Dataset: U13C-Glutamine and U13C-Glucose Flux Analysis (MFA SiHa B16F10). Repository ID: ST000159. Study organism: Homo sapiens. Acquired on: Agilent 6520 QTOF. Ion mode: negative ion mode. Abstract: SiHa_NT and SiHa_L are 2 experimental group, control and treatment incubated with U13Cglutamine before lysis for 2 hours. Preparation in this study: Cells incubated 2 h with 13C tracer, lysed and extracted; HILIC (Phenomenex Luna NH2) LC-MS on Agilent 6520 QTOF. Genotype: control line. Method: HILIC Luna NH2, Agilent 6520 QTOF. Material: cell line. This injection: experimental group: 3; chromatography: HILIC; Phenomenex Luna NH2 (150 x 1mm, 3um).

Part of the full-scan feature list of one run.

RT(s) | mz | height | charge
999 | 214.928 | 1.7e3 | -
999 | 270.931 | 1.7e3 | -
999 | 198.956 | 1.7e3 | -
999 | 308.880 | 1.3e3 | -
999 | 441.995 | 1.2e3 | -
999 | 289.949 | 1.1e3 | -
1000 | 420.995 | 3.0e3 | -
1000 | 236.910 | 2.6e3 | -
1000 | 350.840 | 1.8e3 | -
1000 | 296.056 | 1.4e3 | -
1000 | 211.076 | 1.1e3 | -
1000 | 287.956 | 1.1e3 | -
1000 | 337.897 | 1.0e3 | -
1001 | 401.006 | 3.7e3 | -
1001 | 260.875 | 2.1e3 | -
1001 | 210.914 | 1.9e3 | -
1001 | 352.852 | 1.8e3 | -
1001 | 442.976 | 1.3e3 | -
1001 | 157.923 | 1.2e3 | -
1001 | 374.848 | 1.1e3 | -
1002 | 330.051 | 3.1e3 | -
1002 | 188.949 | 2.1e3 | -
1002 | 465.998 | 1.7e3 | -
1002 | 275.094 | 1.5e3 | -
1002 | 396.859 | 1.4e3 | -
1002 | 327.958 | 1.1e3 | -
1003 | 482.100 | 3.1e3 | 1
1003 | 330.868 | 2.7e3 | -
1003 | 444.020 | 2.7e3 | -
1003 | 502.004 | 2.0e3 | 1
1003 | 478.983 | 1.7e3 | -
1003 | 352.857 | 1.6e3 | -
1003 | 266.939 | 1.5e3 | -
1003 | 348.068 | 1.3e3 | -
1003 | 335.895 | 1.2e3 | -
1003 | 382.100 | 1.2e3 | -
1003 | 442.981 | 1.1e3 | -
1004 | 265.148 | 3.0e3 | -
1004 | 354.045 | 2.8e3 | -
1004 | 424.033 | 2.4e3 | -
1004 | 122.025 | 1.8e3 | -
1004 | 466.005 | 1.5e3 | -
1004 | 326.042 | 1.4e3 | -
1004 | 145.014 | 1.3e3 | -
1004 | 147.022 | 1.1e3 | -
1005 | 208.934 | 2.5e3 | -
1005 | 327.052 | 1.7e3 | -
1005 | 193.050 | 1.3e3 | -
1005 | 260.881 | 1.2e3 | -
1005 | 147.025 | 1.0e3 | -
1006 | 286.911 | 2.2e3 | -
1006 | 366.010 | 1.6e3 | -
1006 | 195.034 | 1.5e3 | -
1006 | 236.022 | 1.3e3 | -
1007 | 325.033 | 2.0e3 | -
1007 | 254.958 | 1.8e3 | -
1007 | 214.922 | 1.3e3 | -
1007 | 366.005 | 1.3e3 | -
1007 | 353.053 | 1.3e3 | -
1007 | 192.956 | 1.2e3 | -
1009 | 247.043 | 2.1e3 | -
1009 | 360.986 | 1.8e3 | -
1009 | 983.000 | 1.6e3 | -
1009 | 193.055 | 1.1e3 | -
1010 | 121.030 | 3.2e3 | -
1010 | 134.972 | 2.5e3 | -
1010 | 330.057 | 2.2e3 | -
1010 | 177.033 | 1.2e3 | -
1010 | 373.059 | 1.2e3 | -
1011 | 345.011 | 2.8e3 | -
1011 | 344.031 | 2.3e3 | -
1011 | 285.043 | 1.3e3 | -
1011 | 240.877 | 1.2e3 | -
1011 | 352.069 | 1.1e3 | -
1012 | 384.011 | 2.8e3 | -
1012 | 134.047 | 2.0e3 | -
1012 | 235.179 | 1.1e3 | -
1013 | 293.895 | 1.3e3 | -
1014 | 165.019 | 3.2e3 | -
1014 | 324.036 | 1.9e3 | -
1014 | 275.102 | 1.2e3 | -
1015 | 174.058 | 1.8e3 | -
1015 | 285.101 | 1.4e3 | -
1015 | 447.273 | 1.1e3 | -
1016 | 188.939 | 2.8e3 | -
1016 | 150.942 | 1.5e3 | -
1016 | 240.873 | 1.3e3 | -
1016 | 350.048 | 1.3e3 | -
1017 | 156.948 | 3.5e3 | -
1017 | 270.879 | 2.8e3 | -
1017 | 258.919 | 2.4e3 | 1
1017 | 253.020 | 1.9e3 | -
1017 | 366.015 | 1.4e3 | -
1017 | 233.045 | 1.4e3 | -
1017 | 405.156 | 1.3e3 | 1
1018 | 275.107 | 1.4e3 | -
1019 | 270.881 | 2.8e3 | -
1019 | 285.098 | 1.3e3 | -
1019 | 588.080 | 1.0e3 | -
1020 | 220.888 | 3.6e3 | -
1020 | 198.963 | 1.1e3 | -
1021 | 588.073 | 1.4e3 | -
1021 | 416.269 | 1.4e3 | -
1021 | 285.047 | 1.1e3 | -
1021 | 192.070 | 1.1e3 | -
1022 | 435.119 | 2.0e3 | -
1022 | 156.987 | 1.5e3 | -
1022 | 196.994 | 1.3e3 | -
1022 | 656.110 | 1.3e3 | -
1022 | 449.289 | 1.2e3 | -
1022 | 283.265 | 1.1e3 | -
1023 | 236.867 | 1.9e3 | -
1023 | 677.089 | 1.6e3 | -
1023 | 271.098 | 1.6e3 | -
1023 | 238.892 | 1.2e3 | -
1024 | 150.939 | 1.5e3 | -
1024 | 657.110 | 1.1e3 | -
1025 | 693.064 | 3.2e3 | -
1025 | 709.039 | 2.5e3 | 1
1025 | 188.903 | 2.0e3 | -
1025 | 247.047 | 1.8e3 | -
1025 | 326.037 | 1.3e3 | -
1025 | 208.070 | 1.2e3 | -
1026 | 687.056 | 2.7e3 | 1
1026 | 176.925 | 2.1e3 | -
1026 | 254.892 | 1.6e3 | -
1026 | 193.054 | 1.1e3 | -
1027 | 999.921 | 1.7e3 | -
1027 | 177.038 | 1.4e3 | -
1027 | 326.852 | 1.1e3 | -
1028 | 188.936 | 2.3e3 | -
1028 | 235.182 | 1.2e3 | -
1029 | 635.127 | 3.7e3 | 1
1029 | 290.869 | 1.1e3 | -
1032 | 806.995 | 2.1e3 | 1
1033 | 304.061 | 1.7e3 | -
1033 | 177.033 | 1.3e3 | -
1033 | 791.040 | 1.0e3 | -
1034 | 310.892 | 2.0e3 | -
1034 | 769.057 | 1.7e3 | 1
1034 | 753.084 | 1.2e3 | -
1034 | 731.094 | 1.1e3 | -
1035 | 233.047 | 1.2e3 | -
1035 | 616.154 | 1.2e3 | -
1036 | 370.021 | 1.1e3 | -
1037 | 258.914 | 1.5e3 | 1
1037 | 747.074 | 1.2e3 | 1
1037 | 158.945 | 1.2e3 | -
1037 | 152.933 | 1.1e3 | -
1038 | 195.035 | 1.5e3 | -
1039 | 316.875 | 1.0e3 | -
1040 | 753.079 | 1.3e3 | -
1040 | 472.809 | 1.1e3 | -
1040 | 235.916 | 1.1e3 | -
1040 | 193.051 | 1.0e3 | -
1041 | 214.932 | 3.7e3 | -
1041 | 336.890 | 3.3e3 | -
1041 | 396.851 | 1.4e3 | -
1041 | 376.845 | 1.1e3 | -
1042 | 96.970 | 3.3e3 | -
1042 | 294.881 | 2.8e3 | -
1042 | 354.853 | 2.2e3 | -
1042 | 265.042 | 1.7e3 | -
1042 | 276.882 | 1.7e3 | -
1042 | 396.844 | 1.5e3 | -
1042 | 408.801 | 1.4e3 | -
1042 | 356.857 | 1.4e3 | -
1043 | 118.951 | 2.5e3 | -
1043 | 372.848 | 2.5e3 | -
1043 | 291.030 | 1.9e3 | -
1043 | 338.884 | 1.4e3 | -
1043 | 178.898 | 1.3e3 | -
1044 | 256.893 | 3.8e3 | -
1044 | 330.882 | 3.3e3 | -
1044 | 236.896 | 2.6e3 | -
1044 | 368.833 | 1.9e3 | -
1044 | 334.868 | 1.8e3 | -
1044 | 195.031 | 1.7e3 | -
1044 | 432.809 | 1.3e3 | -
1044 | 394.832 | 1.1e3 | -
1045 | 374.838 | 1.8e3 | -
1045 | 150.939 | 1.5e3 | -
1045 | 370.836 | 1.4e3 | -
1046 | 220.892 | 3.2e3 | -
1046 | 175.947 | 2.1e3 | -
1046 | 290.874 | 1.9e3 | -
1046 | 276.877 | 1.6e3 | -
1047 | 450.807 | 1.3e3 | -
1047 | 488.781 | 1.1e3 | -
1047 | 218.913 | 1.1e3 | -
1048 | 247.056 | 1.7e3 | -
1048 | 178.972 | 1.6e3 | -
1048 | 412.820 | 1.4e3 | -
1048 | 285.095 | 1.3e3 | -
1048 | 410.814 | 1.2e3 | -
1048 | 298.871 | 1.1e3 | -
1048 | 233.048 | 1.1e3 | -
1049 | 292.880 | 2.6e3 | -
1049 | 230.910 | 2.1e3 | -
1049 | 392.828 | 2.0e3 | -
1049 | 428.822 | 1.4e3 | -
1050 | 192.952 | 2.3e3 | -
1050 | 193.054 | 1.3e3 | -
1051 | 332.852 | 2.2e3 | -
1051 | 348.836 | 1.4e3 | -
1052 | 346.846 | 1.4e3 | -
1052 | 296.856 | 1.2e3 | -
1052 | 328.835 | 1.2e3 | -
1053 | 372.828 | 1.3e3 | -
1054 | 298.878 | 1.1e3 | -
1055 | 134.926 | 2.2e3 | -
1055 | 328.060 | 1.6e3 | -
1055 | 197.905 | 1.6e3 | -
1055 | 392.821 | 1.4e3 | -
1055 | 348.842 | 1.3e3 | -
1056 | 250.864 | 1.3e3 | -
1057 | 134.895 | 3.1e3 | -
1057 | 136.892 | 1.1e3 | -
1058 | 216.871 | 1.3e3 | -
1058 | 117.026 | 1.3e3 | -
1059 | 178.894 | 2.7e3 | -
1059 | 254.958 | 1.6e3 | -
1059 | 247.058 | 1.4e3 | -
1059 | 275.884 | 1.1e3 | -
1060 | 351.858 | 2.0e3 | -
1061 | 198.912 | 1.3e3 | -
1061 | 346.843 | 1.2e3 | -
1062 | 212.907 | 2.3e3 | -
1062 | 236.950 | 2.2e3 | -
1062 | 310.008 | 1.1e3 | -
1063 | 367.067 | 2.8e3 | -
1063 | 154.884 | 2.6e3 | -
1064 | 325.007 | 1.6e3 | -
1065 | 328.056 | 1.6e3 | -
1065 | 152.933 | 1.1e3 | -
1066 | 400.005 | 1.3e3 | -
1067 | 196.989 | 1.1e3 | -
1069 | 326.846 | 1.5e3 | -
1069 | 186.974 | 1.2e3 | -
1070 | 276.859 | 1.5e3 | -
1071 | 238.897 | 1.1e3 | -
1073 | 308.834 | 1.7e3 | -
1074 | 140.938 | 1.9e3 | -
1074 | 328.058 | 1.6e3 | -
1075 | 292.887 | 3.2e3 | -
1076 | 347.041 | 1.9e3 | -
1076 | 352.057 | 1.2e3 | -
1076 | 247.050 | 1.1e3 | -
1077 | 354.840 | 1.1e3 | -
1078 | 260.883 | 1.5e3 | -
1080 | 177.038 | 1.3e3 | -
1080 | 422.088 | 1.0e3 | -
1081 | 685.201 | 3.1e3 | 1
1081 | 254.881 | 2.8e3 | -
1081 | 276.860 | 1.7e3 | -
1081 | 307.082 | 1.4e3 | -
1082 | 447.273 | 1.3e3 | -
1083 | 285.046 | 1.2e3 | -
1084 | 285.098 | 1.3e3 | -
1084 | 196.993 | 1.1e3 | -
1084 | 459.306 | 1.0e3 | -
1085 | 253.020 | 1.7e3 | -
1086 | 270.929 | 2.6e3 | -
1086 | 260.881 | 1.6e3 | -
1087 | 233.046 | 1.4e3 | -
1088 | 234.918 | 2.4e3 | -
1088 | 270.924 | 2.4e3 | -
1089 | 292.890 | 3.5e3 | -
1089 | 294.874 | 1.3e3 | -
1089 | 348.832 | 1.2e3 | -
1090 | 238.896 | 1.4e3 | -
1090 | 255.233 | 1.4e3 | -
1090 | 192.067 | 1.2e3 | -
1090 | 137.937 | 1.2e3 | -
1091 | 310.890 | 2.1e3 | -
1091 | 740.188 | 1.6e3 | -
1091 | 416.270 | 1.4e3 | -
1092 | 249.018 | 1.8e3 | -
1092 | 317.967 | 1.6e3 | -
1092 | 263.010 | 1.4e3 | -
1093 | 176.924 | 2.5e3 | -
1093 | 278.852 | 1.2e3 | -
1095 | 192.950 | 2.1e3 | -
1095 | 254.959 | 1.9e3 | -
1095 | 475.302 | 1.2e3 | -
1096 | 333.939 | 2.2e3 | -
1096 | 402.995 | 1.6e3 | -
1097 | 585.045 | 2.1e3 | -
1097 | 197.039 | 1.6e3 | -
1098 | 579.027 | 3.5e3 | 1
1099 | 228.975 | 1.6e3 | -
1099 | 114.019 | 1.4e3 | -
1099 | 294.986 | 1.2e3 | -
1100 | 292.890 | 3.7e3 | -
1100 | 310.880 | 1.9e3 | -
1100 | 742.067 | 1.4e3 | -
1100 | 230.984 | 1.1e3 | -
1101 | 111.009 | 2.1e3 | -
1101 | 192.063 | 1.6e3 | -
1101 | 370.807 | 1.2e3 | -
1102 | 254.882 | 2.8e3 | -
1102 | 275.010 | 1.8e3 | -
1102 | 113.017 | 1.4e3 | -
1102 | 271.881 | 1.1e3 | -
1103 | 352.855 | 1.6e3 | -
1103 | 252.858 | 1.1e3 | -
1104 | 348.832 | 1.4e3 | -
1104 | 152.934 | 1.1e3 | -
1104 | 115.022 | 1.1e3 | -
1104 | 432.262 | 1.1e3 | -
1105 | 192.953 | 2.7e3 | -
1105 | 310.987 | 1.2e3 | -
1105 | 285.100 | 1.2e3 | -
1106 | 270.929 | 2.8e3 | -
1106 | 276.860 | 1.6e3 | -
1106 | 192.069 | 1.5e3 | -
1107 | 190.900 | 2.2e3 | -
1107 | 330.889 | 1.6e3 | -
1108 | 307.077 | 1.7e3 | -
1108 | 60.994 | 1.4e3 | -
1108 | 358.800 | 1.4e3 | -
1108 | 352.859 | 1.3e3 | -
1110 | 177.039 | 1.7e3 | -
1111 | 233.043 | 1.4e3 | -
1111 | 278.857 | 1.2e3 | -
1111 | 186.974 | 1.1e3 | -
1112 | 263.019 | 1.2e3 | -
1118 | 196.991 | 1.5e3 | -
1119 | 187.996 | 2.8e3 | -
1119 | 342.826 | 1.5e3 | -
1120 | 294.877 | 1.5e3 | -
1120 | 225.952 | 1.4e3 | -
1121 | 270.931 | 2.7e3 | 1
1121 | 222.886 | 1.4e3 | -
1122 | 285.098 | 1.4e3 | -
1123 | 294.874 | 1.6e3 | -
1123 | 285.045 | 1.1e3 | -
1125 | 238.860 | 1.2e3 | -
1125 | 461.287 | 1.1e3 | -
1126 | 350.852 | 1.3e3 | 1
1128 | 263.009 | 1.3e3 | -
1128 | 278.853 | 1.3e3 | -
1128 | 705.996 | 1.2e3 | -
1128 | 238.899 | 1.2e3 | -
1129 | 433.294 | 2.0e3 | -
1129 | 193.045 | 1.4e3 | -
1129 | 177.033 | 1.2e3 | -
1130 | 254.883 | 2.7e3 | -
1130 | 423.992 | 1.3e3 | -
1130 | 478.089 | 1.3e3 | -
1130 | 310.988 | 1.1e3 | -
1131 | 313.995 | 2.9e3 | -
1131 | 441.135 | 2.6e3 | -
1131 | 219.565 | 2.0e3 | -
1132 | 416.269 | 1.5e3 | -
1133 | 439.967 | 1.9e3 | -
1133 | 330.889 | 1.8e3 | -
1134 | 216.019 | 1.4e3 | -
1135 | 348.835 | 1.9e3 | -
1135 | 275.106 | 1.3e3 | -
1135 | 351.950 | 1.3e3 | -
1136 | 238.864 | 1.3e3 | -
1136 | 358.798 | 1.3e3 | -
1136 | 312.989 | 1.0e3 | -
1138 | 263.008 | 1.6e3 | -
1139 | 308.883 | 1.5e3 | -
1140 | 196.990 | 1.4e3 | -
1141 | 270.928 | 2.9e3 | 1
1141 | 310.891 | 2.7e3 | -
1142 | 440.951 | 3.6e3 | -
1142 | 409.015 | 1.7e3 | -
1142 | 177.038 | 1.4e3 | -
1142 | 478.907 | 1.2e3 | -
1143 | 424.977 | 2.2e3 | -
1143 | 445.968 | 1.3e3 | -
1144 | 403.998 | 1.9e3 | -
1144 | 462.934 | 1.1e3 | -
1146 | 254.958 | 1.8e3 | -
1147 | 308.883 | 1.6e3 | -
1147 | 447.275 | 1.4e3 | -
1147 | 271.095 | 1.3e3 | -
1148 | 263.010 | 1.8e3 | -
1148 | 307.079 | 1.5e3 | -
1148 | 252.860 | 1.2e3 | -
1148 | 235.182 | 1.1e3 | -
1149 | 249.017 | 1.8e3 | -
1149 | 352.858 | 1.7e3 | -
1150 | 465.978 | 1.3e3 | -
1150 | 449.003 | 1.1e3 | -
1150 | 453.020 | 1.1e3 | -
1151 | 501.934 | 1.7e3 | 1
1151 | 370.856 | 1.7e3 | -
1151 | 464.980 | 1.7e3 | -
1152 | 485.961 | 2.3e3 | -
1152 | 156.987 | 2.3e3 | -
1152 | 330.886 | 1.6e3 | -
1153 | 310.898 | 3.7e3 | -
1153 | 214.909 | 2.2e3 | -
1153 | 468.994 | 2.1e3 | -
1153 | 370.849 | 1.4e3 | -
